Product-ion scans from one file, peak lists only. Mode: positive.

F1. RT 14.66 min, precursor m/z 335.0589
123.054:100 97.027:41

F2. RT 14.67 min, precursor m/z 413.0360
123.058:100 97.028:85 272.058:26 111.050:13 85.030:11

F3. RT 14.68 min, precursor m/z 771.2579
771.263:100 488.954:5 457.141:4 768.791:4

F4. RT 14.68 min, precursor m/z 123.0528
42.032:100 41.023:8 80.047:8 78.031:5

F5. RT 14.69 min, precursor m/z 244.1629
84.079:100 70.066:19 81.065:13 93.069:13 58.064:6 91.053:6 121.068:6 116.071:6 186.134:6

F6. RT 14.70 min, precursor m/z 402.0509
142.026:100 44.049:12

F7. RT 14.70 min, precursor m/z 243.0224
98.983:100 81.069:49 165.099:49 85.039:43 100.971:43 125.064:43 159.116:43

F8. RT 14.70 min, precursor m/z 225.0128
105.032:100 81.037:28 105.070:28 43.021:18 77.038:18 98.102:18 109.030:18 124.087:18 68.994:9 82.992:9 151.028:9 165.070:9 197.095:9 53.036:8 85.025:8 95.082:8 112.070:8 131.092:8 141.070:8 169.055:8 195.064:8

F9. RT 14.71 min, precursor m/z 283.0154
44.051:100 142.029:65 120.968:5 122.071:5 123.080:5 128.071:5

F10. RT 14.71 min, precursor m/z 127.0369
43.018:100 81.036:100

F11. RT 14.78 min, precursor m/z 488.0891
201.030:100 488.086:92 330.077:55 312.065:30 313.047:16 359.048:16 346.986:12 278.081:8 297.050:8 303.939:8 444.109:8 184.063:4 346.967:4 359.011:4

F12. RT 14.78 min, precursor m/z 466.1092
234.044:100 216.035:94 319.065:93 162.024:77 346.169:67 273.054:59 391.081:39 319.052:38 155.017:33 255.043:32 198.020:29 337.071:23 154.030:13 179.053:13 180.995:13 257.060:13 283.041:13 430.193:13 182.027:9 203.042:9 231.047:9 245.057:9 343.018:9 59.063:6 116.012:6 130.047:6 140.077:6 170.038:6

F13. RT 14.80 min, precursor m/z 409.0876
263.023:100 159.030:60 346.062:40 392.063:40 113.021:20 198.016:20 209.076:20 216.039:20 254.118:20 280.033:20 73.077:17 88.040:17 143.086:17 170.049:17 222.062:17 235.090:17 333.706:17 373.171:17

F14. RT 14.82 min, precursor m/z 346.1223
98.983:100 104.106:16

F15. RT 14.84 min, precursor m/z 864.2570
819.241:100 864.268:39 819.196:27

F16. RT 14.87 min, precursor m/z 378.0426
136.064:100 164.053:28 280.068:8 193.060:7 192.051:5

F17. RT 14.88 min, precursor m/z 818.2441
503.119:100 429.079:50 341.010:24 142.019:21 415.014:21 774.199:21 800.173:21

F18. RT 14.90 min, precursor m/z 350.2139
98.983:100 86.094:11 114.055:11 136.066:11 44.054:6 100.111:6 342.236:6 57.072:5 76.026:5 110.052:5 127.089:5 159.078:5 186.913:5 199.150:5 217.085:5 304.171:5 325.192:5

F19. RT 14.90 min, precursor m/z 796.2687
148.060:100 310.123:39 325.109:27 184.078:15 389.130:10 222.018:5 472.148:5 322.111:4

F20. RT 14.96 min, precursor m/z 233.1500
84.078:100

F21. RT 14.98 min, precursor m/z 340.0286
262.943:100 86.097:36 184.073:25 322.018:10 218.919:8 125.002:5 184.964:5 236.922:5

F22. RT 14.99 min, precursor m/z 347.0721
206.054:100 146.979:84 98.981:18 86.095:14

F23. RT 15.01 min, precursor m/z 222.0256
87.045:100 43.017:15

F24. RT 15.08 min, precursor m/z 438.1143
206.053:100 228.034:52 184.081:21 244.040:21 255.047:21 84.044:10 133.083:10 204.021:10 204.035:10 228.024:10 244.027:10 273.045:10 309.065:10 349.998:10 145.061:9 177.108:9 281.945:9 337.958:9

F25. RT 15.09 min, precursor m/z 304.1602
184.073:100 86.097:41 124.999:28 175.117:10 60.080:9 70.065:7 116.071:5 158.094:5

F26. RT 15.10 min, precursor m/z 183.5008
124.999:100 86.097:95 98.982:80 71.072:47 45.033:20 60.080:17 104.106:6 56.049:5

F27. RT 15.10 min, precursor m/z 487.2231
184.073:100 304.162:10

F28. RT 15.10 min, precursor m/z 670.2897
367.137:100 104.107:14 184.075:11 206.057:5 593.040:5

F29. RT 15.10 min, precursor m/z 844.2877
325.109:100 161.044:37 323.099:24 163.058:12 485.141:12 305.080:10 145.044:5 161.054:5

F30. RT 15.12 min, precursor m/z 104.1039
58.065:100 60.079:53 44.048:35 45.031:26 45.054:26 43.018:17 41.035:9 69.037:7

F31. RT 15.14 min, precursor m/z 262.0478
184.964:100 86.096:53 158.945:10 71.071:7 166.954:7 60.078:6

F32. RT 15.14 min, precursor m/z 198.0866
100.111:100 85.088:59 98.983:38 58.064:11 70.064:6 139.016:6 60.081:5

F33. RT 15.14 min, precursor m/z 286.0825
208.999:100 86.095:34 268.079:10 184.073:8 60.080:4 104.103:4 166.952:4 182.982:4 227.008:4

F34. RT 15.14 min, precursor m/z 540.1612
317.063:100 142.022:59 184.078:59 206.052:59 225.018:59 243.025:59 378.108:59 104.106:48 268.058:48 286.062:48 86.094:35 184.066:35 283.045:35 367.139:35 97.030:23 133.082:23 147.071:23 360.099:23 419.045:23 62.057:12 124.012:12 177.107:12 206.042:12 220.032:12 223.049:12 243.001:12 262.052:12 281.052:12

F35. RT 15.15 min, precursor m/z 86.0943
56.049:100 71.072:32 42.034:18 44.012:17 43.036:10 70.067:7

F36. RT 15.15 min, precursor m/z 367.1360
184.073:100 104.107:19 86.097:6

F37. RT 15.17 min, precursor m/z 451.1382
268.072:100 86.095:37 332.931:27 392.072:8 331.951:5 451.140:5

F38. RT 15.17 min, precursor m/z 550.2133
367.140:100 104.106:71 184.077:35

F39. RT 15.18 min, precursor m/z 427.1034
244.042:100 350.019:21 368.038:15 86.096:7 72.080:6 409.090:5 104.106:4

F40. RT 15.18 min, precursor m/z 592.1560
592.156:100 409.087:96 533.079:90 409.076:30 515.078:30 574.126:28 206.062:14 533.128:13 350.014:11 86.097:9 104.107:9 184.079:6 86.090:4 198.092:4 251.094:4 441.112:4 473.992:4 474.056:4

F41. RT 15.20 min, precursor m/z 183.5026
86.097:100 124.999:87 98.984:70 71.072:42 60.081:19 45.033:14 104.104:8 166.063:5 80.973:5 56.050:4

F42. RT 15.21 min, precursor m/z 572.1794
389.120:100 104.106:46 206.056:43 184.071:7

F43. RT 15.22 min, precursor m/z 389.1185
206.054:100 146.979:36 104.106:31 86.096:13

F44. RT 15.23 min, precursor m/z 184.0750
86.097:100 124.999:92 98.984:62 71.073:34 60.080:12 45.033:10 104.107:6

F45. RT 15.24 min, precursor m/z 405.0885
222.021:100 104.106:53 162.955:41 184.066:17 146.982:4 206.050:4

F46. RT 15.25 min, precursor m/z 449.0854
330.942:100 390.008:13 86.097:13

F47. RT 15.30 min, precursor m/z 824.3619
641.280:100 824.370:96 184.073:27 104.109:4 184.062:4 276.160:4 389.136:4

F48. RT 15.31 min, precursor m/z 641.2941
641.298:100 276.164:10 479.228:3 184.073:2 389.120:2 479.268:2 104.106:1 259.127:1 389.134:1 639.257:1 258.162:1 366.119:1 450.066:1 479.213:1 563.863:1

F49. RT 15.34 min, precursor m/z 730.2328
730.226:100 184.071:2 206.053:1 727.942:1

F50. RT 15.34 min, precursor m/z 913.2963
913.302:100 206.058:36 730.218:16 104.106:4 184.071:4 146.977:2 367.124:2 462.090:2 528.474:2 679.709:2 854.283:2 876.856:2 895.026:2 910.375:2 71.068:2 356.065:2 428.117:2 499.223:2 675.550:2 726.871:2 856.732:2 868.345:2 883.135:2 902.385:2

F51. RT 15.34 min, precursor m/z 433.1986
304.160:100 175.111:42 184.077:42 72.082:21 158.087:21 206.068:21 286.144:21 415.204:21 59.060:10 183.102:10 241.064:10 268.130:10 286.125:10 415.176:10 86.093:9 153.130:9 161.096:9 191.091:9 300.042:9 387.111:9
